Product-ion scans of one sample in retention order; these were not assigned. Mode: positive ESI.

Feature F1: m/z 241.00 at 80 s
- 81.0708; 44
- 95.0864; 69
- 109.1020; 28
- 121.1019; 27
- 196.9671; 43
- 209.0603; 50
- 213.9933; 999
- 223.1709; 50
- 223.9775; 541
- 232.0039; 644

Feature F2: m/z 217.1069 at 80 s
- 83.0500; 33
- 89.0605; 116
- 101.0606; 64
- 111.0448; 318
- 129.0552; 133
- 155.0708; 498
- 156.0745; 20
- 173.0815; 819
- 174.0852; 30
- 199.0968; 85
- 217.1075; 999

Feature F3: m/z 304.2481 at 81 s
- 56.0506; 90
- 86.0610; 107
- 104.0714; 999
- 111.1175; 68
- 113.0604; 58
- 122.0818; 651
- 199.1698; 23
- 269.1392; 33
- 286.2386; 761
- 287.2420; 83
- 304.2495; 730

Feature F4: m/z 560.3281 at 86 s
- 69.0345; 105
- 87.0449; 272
- 89.0606; 674
- 99.0448; 178
- 111.0447; 188
- 131.0708; 73
- 133.0864; 565
- 155.0707; 167
- 177.1126; 142
- 195.1232; 64
- 305.1606; 72
- 543.3030; 999
- 544.3068; 127
- 560.3295; 861

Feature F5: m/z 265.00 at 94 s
- 196.9663; 21
- 223.9775; 567
- 241.9881; 999
- 256.0038; 345

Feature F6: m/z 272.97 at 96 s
- 54.9339; 11
- 101.9818; 11
- 157.0822; 11
- 195.1388; 17
- 196.1429; 13
- 203.0333; 180
- 212.8935; 15
- 229.0962; 17
- 244.1197; 11
- 255.1600; 59
- 269.3034; 12
- 272.9706; 999

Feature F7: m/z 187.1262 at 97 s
- 83.0865; 116
- 88.0224; 937
- 104.9930; 465
- 105.0486; 41
- 142.0690; 48
- 187.1269; 999

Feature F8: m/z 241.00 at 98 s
- 89.0604; 193
- 90.0640; 101
- 105.0346; 41
- 133.0865; 29
- 134.0901; 52
- 195.1235; 226
- 196.9662; 33
- 209.0605; 100
- 213.9932; 999
- 223.9776; 507
- 232.0041; 708

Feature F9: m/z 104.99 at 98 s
- 58.0661; 752
- 59.0080; 347
- 59.9461; 362
- 60.0819; 999
- 64.9249; 395
- 64.9282; 538
- 65.8998; 401
- 75.0199; 388

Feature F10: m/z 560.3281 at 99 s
- 69.0345; 60
- 87.0450; 207
- 89.0606; 581
- 99.0449; 179
- 111.0448; 135
- 125.0605; 55
- 133.0864; 476
- 155.0705; 183
- 177.1125; 132
- 305.1601; 67
- 310.9269; 56
- 543.3030; 946
- 544.3073; 121
- 560.3295; 999

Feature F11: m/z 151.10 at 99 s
- 58.0663; 158
- 59.0503; 48
- 59.0741; 238
- 89.0606; 999
- 90.0638; 27
- 107.0711; 22
- 133.0863; 28

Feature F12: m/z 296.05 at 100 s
- 55.0370; 32
- 59.0503; 40
- 88.0766; 199
- 89.8771; 33
- 99.0975; 36
- 101.0602; 39
- 119.9493; 33
- 184.0198; 999
- 240.0821; 583
- 244.9021; 36
- 250.9888; 385
- 269.0353; 179

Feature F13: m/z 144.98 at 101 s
- 62.9302; 100
- 84.0454; 150
- 103.9564; 78
- 121.9669; 999
- 122.9703; 21
- 144.9829; 58

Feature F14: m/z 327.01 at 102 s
- 89.0608; 53
- 98.9851; 999
- 133.0866; 35
- 174.9929; 546
- 251.0010; 234
- 327.0093; 33

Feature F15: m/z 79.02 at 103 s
- 61.0118; 208
- 62.0196; 51
- 62.9911; 22
- 63.9989; 648
- 79.0222; 999

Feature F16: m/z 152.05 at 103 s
- 58.0663; 116
- 59.0503; 45
- 59.0741; 162
- 89.0606; 415
- 90.0639; 15
- 93.0707; 12
- 107.0710; 14
- 107.0856; 9
- 133.0863; 13
- 152.0478; 999

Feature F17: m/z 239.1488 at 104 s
- 89.0606; 999
- 90.0641; 33
- 107.0711; 25
- 133.0865; 569
- 134.0899; 24
- 151.0968; 44
- 163.0760; 40
- 177.1126; 73
- 195.1237; 89
- 239.1495; 197

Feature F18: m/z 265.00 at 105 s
- 196.9666; 21
- 223.9776; 418
- 241.9883; 999
- 256.0040; 320

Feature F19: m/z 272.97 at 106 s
- 55.8905; 7
- 72.0824; 10
- 75.1106; 8
- 131.9411; 10
- 203.0337; 115
- 212.0709; 15
- 245.9605; 12
- 248.7834; 11
- 272.9707; 999

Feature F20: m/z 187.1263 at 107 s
- 83.0866; 105
- 88.0225; 819
- 104.9931; 393
- 105.0490; 39
- 142.0689; 44
- 187.1270; 999

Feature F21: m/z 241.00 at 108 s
- 89.0606; 95
- 90.0643; 30
- 105.0337; 26
- 133.0864; 28
- 195.1237; 131
- 196.1267; 30
- 209.0604; 107
- 213.9934; 999
- 214.0141; 36
- 223.9778; 544
- 232.0041; 616
- 232.0256; 25

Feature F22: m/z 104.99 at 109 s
- 58.0663; 999
- 60.0818; 448
- 62.9300; 348
- 89.8867; 363

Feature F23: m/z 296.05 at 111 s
- 83.9651; 33
- 87.0450; 40
- 88.0766; 253
- 101.0601; 41
- 117.0922; 41
- 184.0199; 999
- 206.0953; 61
- 223.9772; 58
- 240.0826; 632
- 241.9872; 47
- 248.1244; 41
- 250.9888; 631
- 255.1592; 48
- 269.0361; 313

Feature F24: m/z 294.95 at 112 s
- 88.0769; 31
- 157.0500; 171
- 184.0195; 247
- 203.0921; 51
- 216.2052; 29
- 240.0822; 123
- 250.9882; 146
- 269.0353; 135
- 294.9528; 999

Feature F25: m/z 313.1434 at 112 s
- 91.0551; 999
- 92.0585; 64
- 149.0239; 554
- 150.0273; 24
- 205.0867; 38
- 272.9708; 327

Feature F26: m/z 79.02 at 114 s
- 61.0117; 206
- 62.0196; 48
- 62.9910; 25
- 63.9988; 659
- 79.0222; 999

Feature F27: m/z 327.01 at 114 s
- 98.9850; 999
- 174.9928; 593
- 251.0008; 229
- 327.0080; 43

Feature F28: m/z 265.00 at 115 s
- 196.9673; 25
- 223.9776; 607
- 237.9932; 21
- 241.9883; 999
- 256.0040; 348

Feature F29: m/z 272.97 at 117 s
- 74.9905; 16
- 90.0558; 68
- 122.9148; 16
- 254.2123; 149
- 255.1587; 34
- 255.2150; 33
- 272.9705; 999

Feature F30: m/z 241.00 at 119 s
- 196.9666; 41
- 209.0605; 58
- 213.9933; 999
- 223.9777; 500
- 232.0040; 706

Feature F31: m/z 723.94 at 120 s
- 241.9897; 22
- 446.9495; 29
- 464.9590; 535
- 465.9536; 94
- 473.9595; 999
- 474.9556; 31
- 687.9197; 22
- 696.9279; 243

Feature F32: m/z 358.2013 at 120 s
- 135.0811; 24
- 161.0967; 122
- 191.1074; 999
- 192.1109; 64
- 358.2019; 404

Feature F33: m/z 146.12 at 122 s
- 62.9302; 53
- 64.9283; 99
- 86.0974; 689
- 87.1006; 23
- 103.9563; 24
- 105.9545; 74
- 121.9668; 332
- 122.9704; 46
- 123.9650; 999
- 146.1182; 42

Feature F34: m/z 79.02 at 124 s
- 61.0118; 189
- 62.0196; 46
- 62.9910; 22
- 63.9988; 628
- 79.0222; 999

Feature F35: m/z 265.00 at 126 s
- 196.9662; 24
- 223.9776; 535
- 241.9882; 999
- 256.0039; 350

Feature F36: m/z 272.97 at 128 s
- 213.9682; 198
- 224.1098; 27
- 231.9790; 78
- 272.9705; 999

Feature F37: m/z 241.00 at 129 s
- 209.0602; 7
- 212.9550; 7
- 213.9930; 206
- 223.9772; 107
- 232.0037; 145
- 241.0040; 999

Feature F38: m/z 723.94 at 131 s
- 89.0607; 70
- 133.0862; 23
- 223.9774; 21
- 446.9468; 27
- 464.9585; 606
- 465.9519; 65
- 473.9591; 999
- 687.9261; 24
- 696.9274; 232

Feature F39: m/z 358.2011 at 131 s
- 135.0815; 25
- 161.0965; 129
- 191.1073; 999
- 192.1109; 25
- 358.2022; 428

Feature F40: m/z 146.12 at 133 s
- 62.9302; 36
- 64.9283; 67
- 86.0973; 999
- 87.1004; 38
- 105.9544; 54
- 121.9668; 229
- 122.9705; 38
- 123.9649; 712
- 146.1179; 44

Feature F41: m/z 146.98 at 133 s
- 64.9283; 104
- 86.0973; 682
- 87.1006; 74
- 105.9545; 61
- 121.9665; 23
- 122.9704; 21
- 123.9649; 999
- 146.9807; 51

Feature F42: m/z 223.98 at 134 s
- 59.0501; 70
- 89.0608; 88
- 116.0712; 144
- 117.0745; 135
- 139.9153; 62
- 149.0240; 999
- 150.0271; 64
- 177.0548; 292
- 223.9777; 107

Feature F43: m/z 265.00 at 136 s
- 223.9774; 657
- 237.9925; 25
- 241.9881; 999
- 251.9842; 21
- 256.0038; 387

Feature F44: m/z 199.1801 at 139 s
- 69.0708; 114
- 74.0974; 999
- 83.0867; 21
- 100.0765; 356
- 111.0811; 25
- 111.1176; 124
- 139.0758; 117
- 157.9757; 22
- 175.9861; 88
- 182.1548; 61
- 199.1813; 910

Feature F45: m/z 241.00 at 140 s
- 196.9662; 38
- 209.0606; 47
- 213.9931; 999
- 223.9776; 531
- 232.0037; 706

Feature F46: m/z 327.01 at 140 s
- 98.9850; 999
- 174.9928; 538
- 251.0008; 234

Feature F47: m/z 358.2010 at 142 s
- 135.0810; 26
- 161.0963; 126
- 191.1072; 999
- 192.1107; 61
- 358.2021; 456

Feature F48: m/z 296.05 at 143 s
- 59.0502; 112
- 88.0765; 114
- 91.0691; 47
- 161.1165; 56
- 184.0197; 999
- 240.0815; 595
- 250.9876; 480
- 269.0355; 335

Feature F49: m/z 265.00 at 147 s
- 196.9663; 20
- 223.9774; 524
- 237.9930; 28
- 241.9881; 999
- 256.0037; 343

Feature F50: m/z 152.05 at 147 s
- 58.0662; 104
- 59.0503; 14
- 59.0740; 154
- 89.0604; 73
- 96.9924; 10
- 106.0661; 9
- 107.0861; 12
- 134.0605; 447
- 135.0641; 18
- 152.0478; 999

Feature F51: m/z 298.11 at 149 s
- 85.0658; 20
- 118.0693; 103
- 123.1170; 24
- 130.9390; 122
- 153.0146; 29
- 157.9947; 260
- 187.0018; 449
- 198.0259; 999
- 199.0286; 52
- 200.1479; 24
- 218.1578; 243
- 242.0526; 63
- 243.0649; 66

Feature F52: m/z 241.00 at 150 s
- 195.1235; 44
- 209.0610; 71
- 213.9932; 999
- 223.9776; 469
- 232.0036; 654

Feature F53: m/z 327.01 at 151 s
- 98.9849; 999
- 174.9927; 537
- 251.0006; 221
- 327.0083; 32

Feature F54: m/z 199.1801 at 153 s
- 69.0708; 86
- 74.0974; 999
- 100.0764; 378
- 111.1174; 141
- 182.1543; 68
- 199.1812; 996

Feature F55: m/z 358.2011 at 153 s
- 135.0810; 22
- 161.0965; 141
- 191.1072; 999
- 192.1105; 68
- 358.2024; 385

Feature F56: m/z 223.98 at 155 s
- 59.0503; 77
- 77.9147; 62
- 126.0430; 71
- 149.0240; 999
- 177.0552; 413

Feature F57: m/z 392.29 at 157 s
- 57.0710; 110
- 71.0866; 238
- 72.0898; 24
- 113.1331; 29
- 141.1142; 68
- 142.1181; 50
- 149.0239; 999
- 150.0273; 144
- 167.0345; 301
- 168.0379; 45
- 279.1611; 38

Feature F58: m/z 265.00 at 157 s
- 196.9662; 22
- 223.9775; 507
- 237.9930; 24
- 241.9882; 999
- 256.0039; 341

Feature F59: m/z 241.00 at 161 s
- 103.0760; 23
- 195.1232; 29
- 209.0603; 90
- 212.8874; 23
- 213.9932; 999
- 223.9777; 537
- 232.0039; 691

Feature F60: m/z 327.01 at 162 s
- 98.9849; 999
- 116.9955; 25
- 174.9928; 516
- 251.0009; 268
- 327.0081; 35

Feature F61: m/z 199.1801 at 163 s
- 69.0710; 130
- 74.0974; 999
- 75.1009; 29
- 83.0867; 20
- 100.0764; 317
- 111.1175; 129
- 117.1027; 24
- 175.9857; 29
- 182.1546; 70
- 199.1812; 939

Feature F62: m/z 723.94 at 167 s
- 205.2410; 21
- 241.9861; 36
- 250.9892; 23
- 422.1035; 27
- 464.9587; 469
- 465.9527; 45
- 473.9597; 999
- 530.6654; 25
- 696.9298; 253

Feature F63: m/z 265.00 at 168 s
- 196.9670; 20
- 223.9776; 534
- 237.9931; 23
- 241.9882; 999
- 256.0040; 337

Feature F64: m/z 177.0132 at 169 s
- 62.9828; 171
- 88.0225; 219
- 98.9851; 21
- 149.0240; 999
- 150.0276; 37
- 177.0141; 662

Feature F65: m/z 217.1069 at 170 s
- 89.0606; 67
- 101.0609; 25
- 111.0449; 205
- 129.0552; 85
- 130.0326; 23
- 134.8613; 14
- 147.0664; 16
- 155.0709; 345
- 173.0815; 512
- 174.0853; 22
- 177.0137; 166
- 199.0970; 60
- 201.1128; 17
- 217.1067; 999

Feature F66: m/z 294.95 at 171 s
- 50.0008; 26
- 101.0606; 35
- 149.0245; 31
- 157.0501; 141
- 184.0203; 214
- 203.0925; 49
- 216.0027; 28
- 240.0825; 111
- 250.9877; 241
- 269.0357; 166
- 294.9525; 999

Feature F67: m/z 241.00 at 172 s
- 89.0606; 27
- 103.0760; 30
- 195.1235; 72
- 196.9661; 30
- 209.0599; 98
- 213.9932; 999
- 223.9775; 491
- 232.0042; 681

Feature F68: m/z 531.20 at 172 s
- 112.0877; 31
- 141.1140; 999
- 391.0955; 470
- 531.2015; 191

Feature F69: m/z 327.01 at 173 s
- 98.9850; 999
- 174.9929; 547
- 177.0144; 70
- 251.0013; 237
- 327.0080; 31

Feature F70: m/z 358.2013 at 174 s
- 161.0969; 121
- 191.1073; 999
- 192.1115; 72
- 358.2028; 389

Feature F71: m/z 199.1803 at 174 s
- 69.0709; 79
- 74.0974; 999
- 100.0765; 337
- 111.1176; 91
- 175.9862; 24
- 182.1544; 75
- 199.1813; 914

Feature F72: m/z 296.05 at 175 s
- 59.0503; 78
- 87.0454; 63
- 88.0766; 254
- 109.0192; 44
- 168.0424; 57
- 184.0200; 999
- 212.8756; 62
- 215.1596; 56
- 223.9780; 81
- 240.0826; 623
- 250.9888; 867
- 251.1867; 79
- 269.0367; 491
- 269.0616; 72

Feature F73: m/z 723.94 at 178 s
- 85.9483; 23
- 94.9734; 24
- 175.0629; 25
- 292.1660; 25
- 453.4994; 24
- 464.9590; 566
- 465.9518; 54
- 473.8944; 36
- 473.9590; 999
- 474.9518; 40
- 696.9290; 199

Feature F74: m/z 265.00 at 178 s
- 223.9775; 524
- 241.9881; 999
- 256.0038; 352

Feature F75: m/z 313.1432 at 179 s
- 91.0551; 999
- 92.0586; 37
- 149.0238; 557
- 150.0274; 27
- 205.0864; 41
- 272.9706; 304

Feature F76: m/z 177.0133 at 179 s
- 62.9828; 225
- 88.0224; 237
- 149.0238; 999
- 150.0273; 33
- 177.0141; 852

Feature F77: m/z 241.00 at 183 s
- 103.0764; 25
- 139.9148; 26
- 195.1236; 84
- 209.0604; 111
- 212.8757; 26
- 213.9932; 999
- 223.1173; 26
- 223.9776; 511
- 232.0040; 641

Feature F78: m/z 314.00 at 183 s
- 91.0552; 999
- 92.0585; 111
- 149.0240; 488
- 150.0275; 78
- 205.0868; 39
- 272.9707; 565

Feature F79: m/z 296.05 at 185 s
- 59.0502; 79
- 87.0451; 43
- 88.0768; 88
- 91.0045; 39
- 117.0921; 41
- 137.8422; 45
- 149.9721; 45
- 149.9832; 53
- 184.0201; 999
- 223.9789; 44
- 240.0823; 456
- 241.9892; 82
- 250.9883; 879
- 269.0360; 595

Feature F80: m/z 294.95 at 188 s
- 56.8920; 36
- 59.0503; 47
- 116.9027; 43
- 149.0226; 63
- 157.0501; 233
- 184.0201; 351
- 203.0924; 68
- 240.0819; 74
- 250.9900; 486
- 269.0367; 296
- 294.9523; 999

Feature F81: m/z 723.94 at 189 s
- 161.8174; 25
- 170.8290; 24
- 223.0854; 26
- 223.8568; 27
- 446.9528; 36
- 464.9589; 539
- 465.9548; 44
- 473.8943; 45
- 473.9594; 999
- 588.3449; 27
- 632.2307; 25
- 636.9900; 25
- 658.3242; 24
- 696.9289; 209

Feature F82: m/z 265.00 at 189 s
- 223.9776; 478
- 241.9883; 999
- 256.0038; 338

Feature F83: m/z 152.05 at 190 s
- 58.0662; 102
- 59.0503; 14
- 59.0741; 148
- 89.0608; 78
- 93.0710; 11
- 111.0672; 14
- 135.0553; 11
- 152.0479; 999

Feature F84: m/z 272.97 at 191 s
- 58.0663; 53
- 203.0336; 19
- 212.8828; 13
- 272.9706; 999

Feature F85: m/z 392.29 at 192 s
- 57.0710; 114
- 71.0866; 227
- 72.0900; 22
- 113.1332; 29
- 141.1140; 84
- 142.1183; 68
- 149.0239; 999
- 150.0273; 173
- 167.0346; 287
- 168.0379; 51
- 279.1603; 46
- 280.1645; 20

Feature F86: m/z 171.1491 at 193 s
- 55.0554; 10
- 72.0454; 212
- 83.0866; 43
- 89.0718; 459
- 90.0755; 10
- 97.0406; 21
- 101.0605; 10
- 109.1017; 10
- 171.1498; 999

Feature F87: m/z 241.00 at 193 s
- 89.0606; 25
- 195.1234; 84
- 196.9672; 26
- 209.0609; 79
- 213.9933; 999
- 223.9775; 551
- 232.0040; 722
- 232.0276; 25

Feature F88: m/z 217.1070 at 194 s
- 73.9199; 13
- 89.0606; 72
- 111.0448; 201
- 129.0550; 128
- 130.0324; 32
- 155.0708; 310
- 173.0815; 491
- 177.0137; 16
- 199.0968; 68
- 201.1126; 20
- 217.1068; 999

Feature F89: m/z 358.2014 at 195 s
- 135.0810; 48
- 161.0969; 159
- 191.1074; 999
- 192.1111; 82
- 330.9201; 48
- 341.1821; 52
- 358.2022; 388

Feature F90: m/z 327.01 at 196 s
- 98.9850; 999
- 174.9928; 604
- 251.0009; 230

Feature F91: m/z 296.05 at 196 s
- 53.9768; 28
- 59.0503; 37
- 88.0767; 160
- 158.0541; 34
- 184.0199; 908
- 223.9778; 68
- 240.0824; 418
- 241.9876; 69
- 245.0808; 43
- 250.9887; 999
- 269.0358; 631

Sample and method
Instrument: Q Exactive
Preparation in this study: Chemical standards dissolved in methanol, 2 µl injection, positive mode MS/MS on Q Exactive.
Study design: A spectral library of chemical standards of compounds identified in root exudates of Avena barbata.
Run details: method: positive mode MS/MS, Q Exactive, 2 µl injection; material: chemical standards of root exudate compounds; run type: standard; extract: methanol
Project: Library of exudate compounds
Accession: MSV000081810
